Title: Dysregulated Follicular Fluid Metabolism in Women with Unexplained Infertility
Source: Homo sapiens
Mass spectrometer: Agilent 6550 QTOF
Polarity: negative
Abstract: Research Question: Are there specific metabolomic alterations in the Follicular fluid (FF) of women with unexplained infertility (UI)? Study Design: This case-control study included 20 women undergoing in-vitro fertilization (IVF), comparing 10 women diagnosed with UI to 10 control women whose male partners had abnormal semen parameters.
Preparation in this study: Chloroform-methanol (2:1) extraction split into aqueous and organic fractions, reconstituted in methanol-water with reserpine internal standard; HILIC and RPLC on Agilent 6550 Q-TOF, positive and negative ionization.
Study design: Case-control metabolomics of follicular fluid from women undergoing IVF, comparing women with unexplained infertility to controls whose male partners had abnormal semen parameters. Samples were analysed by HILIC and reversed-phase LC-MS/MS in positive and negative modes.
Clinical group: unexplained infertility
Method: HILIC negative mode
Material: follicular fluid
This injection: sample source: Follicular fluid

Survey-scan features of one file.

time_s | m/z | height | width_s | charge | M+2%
787 | 180.8132 | 7.4e2 | 24 | - | -
787 | 429.0043 | 7.2e2 | 17 | - | -
787 | 407.0069 | 7.1e2 | 15 | - | -
787 | 159.0286 | 6.6e2 | 20 | - | -
787 | 437.0114 | 6.1e2 | 11 | - | -
787 | 254.0471 | 6.0e2 | 12 | - | -
787 | 443.0073 | 5.5e2 | 18 | - | -
787 | 220.7751 | 5.4e2 | 18 | - | -
787 | 238.0513 | 4.7e2 | 24 | - | -
787 | 477.0198 | 4.1e2 | 8 | - | -
789 | 312.9994 | 1.1e3 | 5 | - | -
789 | 322.9995 | 1.0e3 | 15 | - | -
789 | 413.0028 | 9.9e2 | 10 | - | -
789 | 568.3622 | 9.7e2 | 30 | - | -
789 | 209.0027 | 9.3e2 | 15 | - | -
789 | 146.0248 | 8.2e2 | 106 | - | -
789 | 421.0130 | 8.2e2 | 21 | - | -
789 | 427.0121 | 7.3e2 | 20 | - | -
789 | 145.0135 | 6.4e2 | 18 | - | -
789 | 112.0402 | 6.3e2 | 32 | - | -
789 | 174.0424 | 5.2e2 | 7 | - | -
789 | 394.0655 | 4.0e2 | 14 | - | -
790 | 381.0018 | 1.0e3 | 7 | - | -
790 | 328.9982 | 1.0e3 | 18 | - | -
790 | 493.0151 | 4.9e2 | 17 | - | -
791 | 213.0218 | 9.5e2 | 14 | - | -
791 | 293.1787 | 9.1e2 | 23 | - | -
791 | 205.0323 | 8.9e2 | 34 | - | -
791 | 378.9948 | 8.5e2 | 21 | - | -
791 | 405.0044 | 7.6e2 | 15 | - | -
791 | 425.0038 | 6.3e2 | 20 | - | -
791 | 101.0227 | 6.3e2 | 29 | - | -
791 | 115.0396 | 5.6e2 | 28 | - | -
791 | 453.0085 | 5.0e2 | 26 | - | -
791 | 118.9926 | 4.3e2 | 14 | - | -
794 | 495.2206 | 1.1e3 | 11 | - | -
794 | 157.0138 | 9.9e2 | 13 | - | -
794 | 176.0122 | 9.6e2 | 38 | - | -
794 | 205.0364 | 9.6e2 | 17 | - | -
794 | 374.9987 | 9.5e2 | 15 | - | -
794 | 313.2372 | 9.3e2 | 34 | - | -
794 | 347.0915 | 9.2e2 | 14 | - | -
794 | 317.0974 | 8.9e2 | 18 | - | -
794 | 445.0137 | 8.9e2 | 17 | - | -
794 | 446.2921 | 7.6e2 | 17 | - | -
794 | 449.3654 | 7.0e2 | 15 | - | -
794 | 495.2586 | 6.2e2 | 19 | - | -
794 | 531.2844 | 5.5e2 | 14 | - | -
794 | 161.8425 | 5.3e2 | 14 | - | -
797 | 270.8984 | 1.1e3 | 7 | - | -
797 | 338.8962 | 1.0e3 | 9 | - | -
797 | 168.9638 | 8.0e2 | 17 | - | -
797 | 142.9753 | 4.3e2 | 19 | - | -
800 | 332.9172 | 5.6e2 | 24 | - | -
801 | 171.0204 | 4.1e2 | 11 | - | -
802 | 250.9944 | 8.0e2 | 6 | - | -
802 | 272.9362 | 7.1e2 | 18 | - | -
802 | 331.9195 | 3.1e2 | 5 | - | -
803 | 135.8939 | 8.2e2 | 24 | - | -
803 | 558.3349 | 5.6e2 | 35 | - | -
804 | 380.9077 | 4.7e2 | 18 | - | -
804 | 304.9270 | 3.8e2 | 6 | - | -
804 | 236.9963 | 3.5e2 | 8 | - | -
805 | 182.9902 | 7.0e2 | 5 | - | -
805 | 186.9751 | 5.6e2 | 10 | - | -
805 | 127.0030 | 2.9e2 | 5 | - | -
806 | 353.0476 | 6.9e2 | 26 | - | -
807 | 280.9937 | 6.2e2 | 6 | - | -
807 | 187.0042 | 4.8e2 | 6 | - | -
807 | 233.9259 | 4.4e2 | 10 | - | -
807 | 140.9791 | 4.3e2 | 13 | - | -
807 | 158.9872 | 4.0e2 | 7 | - | -
807 | 118.0298 | 3.6e2 | 10 | - | -
807 | 331.0048 | 3.1e2 | 7 | - | -
808 | 216.9879 | 4.5e2 | 9 | - | -
808 | 230.9869 | 4.3e2 | 9 | - | -
808 | 338.8922 | 3.8e2 | 13 | - | -
809 | 147.0277 | 5.7e2 | 7 | - | -
810 | 218.9899 | 7.9e2 | 11 | - | -
810 | 252.9365 | 3.8e2 | 9 | - | -
810 | 233.0038 | 2.9e2 | 8 | - | -
811 | 301.9340 | 3.5e2 | 10 | - | -
811 | 192.9864 | 3.1e2 | 9 | - | -
812 | 212.9679 | 6.9e2 | 29 | - | -
814 | 252.9435 | 5.3e2 | 9 | - | -
815 | 140.9747 | 4.9e2 | 6 | - | -
816 | 215.0018 | 4.4e2 | 11 | - | -
817 | 187.0077 | 4.1e2 | 5 | - | -
818 | 192.9910 | 2.9e2 | 7 | - | -
819 | 128.0349 | 4.6e2 | 20 | - | -
820 | 353.0490 | 9.0e2 | 44 | - | -
821 | 254.9861 | 4.5e2 | 12 | - | -
822 | 246.9968 | 5.2e2 | 8 | - | -
824 | 252.9403 | 5.9e2 | 8 | - | -
825 | 343.9922 | 4.8e2 | 10 | - | -
826 | 214.9141 | 3.4e2 | 9 | - | -
827 | 162.0191 | 5.2e2 | 12 | - | -
828 | 249.0380 | 3.5e2 | 14 | - | -
829 | 204.9866 | 4.5e2 | 15 | - | -
829 | 230.9870 | 4.0e2 | 15 | - | -
